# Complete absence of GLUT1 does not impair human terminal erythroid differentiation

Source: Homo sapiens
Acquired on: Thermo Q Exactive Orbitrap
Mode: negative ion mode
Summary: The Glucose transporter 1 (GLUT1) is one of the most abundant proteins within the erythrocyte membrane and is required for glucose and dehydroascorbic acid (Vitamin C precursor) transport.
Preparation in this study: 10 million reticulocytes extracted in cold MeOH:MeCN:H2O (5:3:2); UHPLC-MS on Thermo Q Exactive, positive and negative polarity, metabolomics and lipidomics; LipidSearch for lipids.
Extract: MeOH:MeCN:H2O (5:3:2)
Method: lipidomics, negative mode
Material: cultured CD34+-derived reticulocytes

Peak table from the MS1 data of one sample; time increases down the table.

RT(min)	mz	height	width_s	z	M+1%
0.68	233.1043	1.7e4	21	-	-
0.68	142.0861	1.6e4	22	-	-
0.68	134.0711	1.5e4	18	-	-
0.68	229.1440	1.4e4	5	-	-
0.68	167.0704	1.2e4	7	-	-
0.68	156.8938	1.0e5	46	-	-
0.68	301.0970	5.8e4	4	-	-
0.68	158.0813	3.2e4	65	-	-
0.68	321.0647	2.7e4	5	-	-
0.68	211.0945	2.6e4	4	-	-
0.68	246.1248	2.1e4	21	-	-
0.68	264.1353	1.9e4	44	-	-
0.68	170.0926	1.7e4	20	-	-
0.68	195.0769	1.5e4	20	-	-
0.68	157.0347	1.4e4	5	-	-
0.68	240.1352	1.4e4	4	-	-
0.68	246.1010	1.3e4	10	-	-
0.68	278.1509	1.3e4	5	-	-
0.69	307.1139	6.9e4	3	-	-
0.69	319.0697	6.0e4	4	-	-
0.69	202.9026	5.1e4	36	-	-
0.69	309.2048	4.8e4	3	-	-
0.69	201.9037	4.6e4	44	-	-
0.69	201.0656	4.5e4	4	-	-
0.69	320.0686	4.0e4	4	-	-
0.69	257.2397	1.9e4	31	-	-
0.69	201.9403	1.7e4	9	-	-
0.69	167.1068	1.5e4	4	-	-
0.69	237.1493	1.4e4	4	-	-
0.70	183.1130	1.0e5	77	-	-
0.70	163.0867	7.5e4	74	-	-
0.70	285.1193	5.5e4	4	-	-
0.70	201.1489	3.3e4	7	-	-
0.70	1028.1596	2.1e4	28	-	-
0.70	252.1354	2.0e4	31	-	-
0.70	219.1134	1.8e4	53	-	-
0.70	160.0507	1.7e4	2	-	-
0.70	196.0972	1.6e4	27	-	-
0.70	280.1665	1.4e4	7	-	-
0.70	195.1132	5.8e4	67	-	-
0.70	182.0927	3.8e4	40	-	-
0.70	136.0504	2.9e4	45	-	-
0.70	140.0817	2.4e4	51	-	-
0.70	180.1133	2.3e4	43	-	-
0.70	189.0773	2.3e4	39	-	-
0.70	249.1493	2.2e4	5	-	-
0.70	299.1865	2.0e4	4	-	-
0.70	263.1514	2.0e4	28	-	-
0.70	219.1246	1.9e4	34	-	-
0.70	278.9813	1.4e4	7	-	-
0.70	242.1394	1.3e4	3	-	-
0.71	137.0708	1.5e5	80	-	-
0.71	154.0863	6.2e4	68	-	-
0.71	222.1244	5.1e4	43	-	-
0.71	165.1024	2.8e4	63	-	-
0.71	267.1715	1.6e4	21	-	-
0.72	143.2850	3.6e4	3	-	-
0.72	165.0547	1.8e4	5	-	-
0.72	179.1011	1.8e4	28	-	-
0.72	287.1511	1.5e4	9	-	-
0.72	141.0213	1.5e4	2	-	-
0.72	247.1702	1.0e5	4	1	17
0.72	183.0767	2.9e4	63	-	-
0.72	1176.1800	1.8e4	16	-	-
0.73	143.1139	6.6e4	4	-	-
0.73	143.1159	2.1e4	4	-	-
0.73	178.0614	1.8e4	22	-	-
0.73	192.8531	1.3e4	7	-	-
0.74	197.1289	3.6e4	66	-	-
0.74	202.1078	1.8e4	34	-	-
0.74	229.1441	1.5e4	4	-	-
0.74	173.0922	1.4e4	11	-	-
0.74	153.1022	1.3e5	74	-	-
0.74	164.8945	7.0e4	42	-	-
0.74	175.0616	1.8e4	20	-	-
0.75	241.1555	1.8e4	49	-	-
0.75	198.8559	1.2e4	5	-	-
0.76	162.9389	2.1e4	31	-	-
0.76	125.0708	6.9e4	59	-	-
0.76	179.0705	1.3e4	12	-	-
0.76	207.1246	1.3e4	12	-	-
0.76	141.0546	1.3e4	5	-	-
0.76	213.1129	1.2e4	12	-	-
0.76	188.0921	1.1e4	11	-	-
0.76	132.9223	1.1e4	4	-	-
0.77	201.9403	1.4e4	7	-	-
0.77	215.1646	1.4e4	4	-	-
0.77	594.1231	1.3e4	6	-	-
0.78	311.1501	1.7e4	3	-	-
0.78	216.1137	1.6e4	25	-	-
0.78	235.1449	1.4e4	3	-	-
0.79	218.0932	1.7e4	23	-	-
0.79	189.1025	1.4e4	13	-	-
0.79	242.0514	1.3e4	9	-	-
0.79	241.1088	1.2e4	5	-	-
0.79	331.1527	1.6e4	4	-	-
0.79	198.9410	1.1e4	6	-	-
0.80	167.0816	7.8e4	83	-	-
0.80	197.0925	5.4e4	67	-	-
0.80	168.1133	2.4e4	48	-	-
0.80	168.0768	2.3e4	49	-	-
0.80	391.1740	2.1e4	11	-	-
0.80	266.1511	1.6e4	27	-	-
0.80	185.1286	1.3e4	4	-	-
0.80	198.1243	1.3e4	12	-	-
0.80	204.0773	1.2e4	4	-	-
0.80	187.1080	1.2e4	3	-	-
0.80	322.1775	1.2e4	6	-	-
0.80	165.0772	1.1e4	6	-	-
0.80	192.1022	1.1e4	4	-	-
0.80	265.1557	1.1e4	4	-	-
0.81	231.1752	3.7e4	5	-	-
0.81	174.0663	2.9e4	47	-	-
0.81	156.0655	2.3e4	63	-	-
0.81	145.0509	2.0e4	28	-	-
0.81	241.1444	1.2e4	5	-	-
0.81	158.0713	1.1e4	4	-	-
0.81	223.1196	1.1e4	5	-	-
0.81	127.0864	1.0e5	55	-	-
0.81	173.0711	2.0e4	30	-	-
0.81	251.1650	1.6e4	8	-	-
0.81	271.1915	1.4e4	3	-	-
0.81	273.1356	1.3e4	11	-	-
0.81	198.0879	1.3e4	6	-	-
0.81	279.1602	1.1e4	2	-	-
0.81	271.2281	1.1e4	2	-	-
0.82	154.0975	3.1e4	53	-	-
0.82	185.0923	2.7e4	55	-	-
0.82	160.0506	1.7e4	14	-	-
0.82	156.0558	1.2e4	5	-	-
0.82	288.1817	1.2e4	6	-	-
0.83	213.9078	1.1e4	4	-	-
0.83	159.0554	1.1e4	3	-	-
0.83	250.1448	1.3e4	10	-	-
0.84	243.1600	1.1e4	4	-	-
0.85	327.1815	4.2e4	4	-	-
0.85	218.1295	1.3e4	8	-	-
0.85	211.8457	1.2e4	6	-	-
0.85	278.1511	1.2e4	8	-	-
0.85	128.0704	1.2e4	10	-	-
0.85	1117.2116	1.2e4	7	-	-
0.86	163.0602	3.5e4	55	-	-
0.86	184.1084	1.5e4	5	-	-
0.86	236.9915	1.4e4	10	-	-
0.86	287.1512	1.4e4	10	-	-
0.86	176.0920	1.4e4	15	-	-
0.86	251.1401	1.3e4	9	-	-
0.86	299.0263	1.1e4	6	-	-
0.86	192.8529	1.1e4	5	-	-
0.86	565.0480	1.1e4	3	-	-
0.86	138.0742	1.1e4	6	-	-
0.87	307.1552	1.7e4	4	-	-
0.87	198.8559	1.3e4	3	-	-
0.87	200.1287	1.1e4	5	-	-
0.88	141.0215	1.2e4	6	-	-
0.88	224.1288	1.2e4	3	-	-
0.88	263.1654	2.6e4	5	-	-
0.88	295.1553	1.8e4	3	-	-
0.88	311.1769	1.3e4	2	-	-
0.88	194.9550	1.1e4	6	-	-
0.89	211.8502	4.0e4	33	-	-
0.89	131.0352	1.7e4	17	-	-
0.89	224.1038	1.2e4	4	-	-
0.90	216.8480	1.8e4	15	-	-
0.90	308.1619	1.4e4	13	-	-
0.90	173.0922	1.3e4	5	-	-
0.90	223.1336	1.3e4	8	-	-
0.90	172.8293	1.3e4	6	-	-
0.90	299.0437	9.8e3	3	-	-
0.90	209.1541	1.3e5	4	1	15
0.90	179.8593	1.1e5	34	-	-
0.90	177.1024	3.0e4	64	-	-
0.90	228.1236	2.3e4	64	-	-
0.90	226.1195	1.9e4	46	-	-
0.90	245.1504	1.5e4	22	-	-
0.90	1175.1796	1.4e4	8	-	-
0.90	893.1558	1.3e4	5	-	-
0.90	182.9204	1.2e4	5	-	-
0.91	214.8510	4.9e4	33	-	-
0.91	265.1808	2.9e4	5	-	-
0.91	170.0814	2.6e4	64	-	-
0.91	229.1805	1.6e4	3	-	-
0.91	182.0087	1.4e4	16	-	-
0.91	409.0960	1.2e4	2	-	-
0.92	243.1349	1.5e4	19	-	-
0.92	594.1230	1.5e4	4	-	-
0.92	286.1663	1.4e4	9	-	-
0.92	253.1555	1.3e4	4	-	-
0.92	267.1605	1.1e4	3	-	-
0.93	289.1446	3.7e4	4	-	-
0.93	215.1647	2.1e4	7	-	-
0.93	745.1396	1.2e4	8	-	-
0.94	249.1130	1.1e5	4	-	-
0.94	402.1767	1.9e4	3	-	-
0.95	375.1585	7.0e4	5	1	19
0.95	206.8502	6.7e4	32	-	-
0.95	169.1224	4.6e4	20	-	-
0.96	212.8490	1.2e5	33	-	-
0.96	231.1346	2.6e4	62	-	-
0.97	143.0451	1.4e5	77	-	-
